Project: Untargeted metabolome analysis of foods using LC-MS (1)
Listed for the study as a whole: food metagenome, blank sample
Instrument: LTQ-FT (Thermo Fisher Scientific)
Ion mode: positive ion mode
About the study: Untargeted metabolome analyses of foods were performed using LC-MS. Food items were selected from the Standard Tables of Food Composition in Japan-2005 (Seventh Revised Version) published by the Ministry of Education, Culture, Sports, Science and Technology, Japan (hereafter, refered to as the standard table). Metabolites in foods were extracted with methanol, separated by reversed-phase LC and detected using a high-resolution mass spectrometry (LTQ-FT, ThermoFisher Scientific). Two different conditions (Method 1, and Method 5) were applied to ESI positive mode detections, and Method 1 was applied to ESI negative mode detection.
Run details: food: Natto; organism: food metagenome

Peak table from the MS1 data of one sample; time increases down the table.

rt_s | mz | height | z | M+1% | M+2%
1617 | 389.203 | 3.2e5 | - | - | -
1618 | 662.335 | 4.1e5 | 1 | 30 | -
1620 | 246.145 | 4.4e5 | 1 | 12 | -
1620 | 543.350 | 3.3e5 | 1 | 28 | -
1620 | 897.386 | 3.0e5 | 1 | 35 | 13
1620 | 272.178 | 2.2e5 | 2 | 38 | -
1621 | 449.196 | 2.1e5 | 2 | 45 | -
1622 | 288.192 | 3.2e5 | 1 | 14 | -
1624 | 558.288 | 5.9e5 | 1 | 23 | 5
1626 | 589.294 | 3.2e5 | 1 | 22 | -
1628 | 599.376 | 2.0e5 | 1 | 22 | -
1630 | 261.144 | 5.1e5 | - | - | -
1630 | 348.176 | 2.7e5 | - | - | -
1630 | 288.192 | 2.0e5 | - | - | -
1632 | 386.695 | 3.7e5 | 2 | 33 | -
1632 | 772.384 | 3.6e5 | 1 | 37 | -
1633 | 348.159 | 3.6e5 | - | - | -
1633 | 566.293 | 2.1e5 | 1 | 24 | -
1636 | 261.144 | 5.0e5 | 1 | 15 | -
1636 | 519.241 | 4.4e5 | 1 | 20 | -
1637 | 804.425 | 6.0e5 | 1 | 42 | 11
1637 | 690.542 | 1.9e5 | - | - | -
1639 | 402.716 | 7.8e5 | 2 | 40 | -
1639 | 529.298 | 4.8e5 | 1 | 26 | -
1640 | 260.160 | 6.3e5 | - | - | -
1640 | 324.155 | 1.9e5 | - | - | -
1641 | 250.136 | 5.2e5 | - | - | -
1641 | 467.177 | 2.2e5 | 1 | 24 | -
1649 | 324.155 | 3.0e5 | - | - | -
1653 | 690.560 | 1.9e5 | - | - | -
1656 | 487.251 | 2.8e5 | 1 | 30 | 12
1656 | 261.164 | 1.9e5 | - | - | -
1659 | 519.313 | 3.6e5 | 1 | 30 | -
1661 | 237.123 | 3.0e5 | 1 | 18 | -
1661 | 488.308 | 2.4e5 | 1 | 24 | -
1661 | 690.578 | 2.0e5 | - | - | -
1663 | 809.331 | 3.0e5 | 1 | 32 | 9
1667 | 237.123 | 3.2e5 | 1 | 17 | -
1667 | 613.837 | 2.0e5 | - | - | -
1667 | 690.563 | 1.9e5 | - | - | -
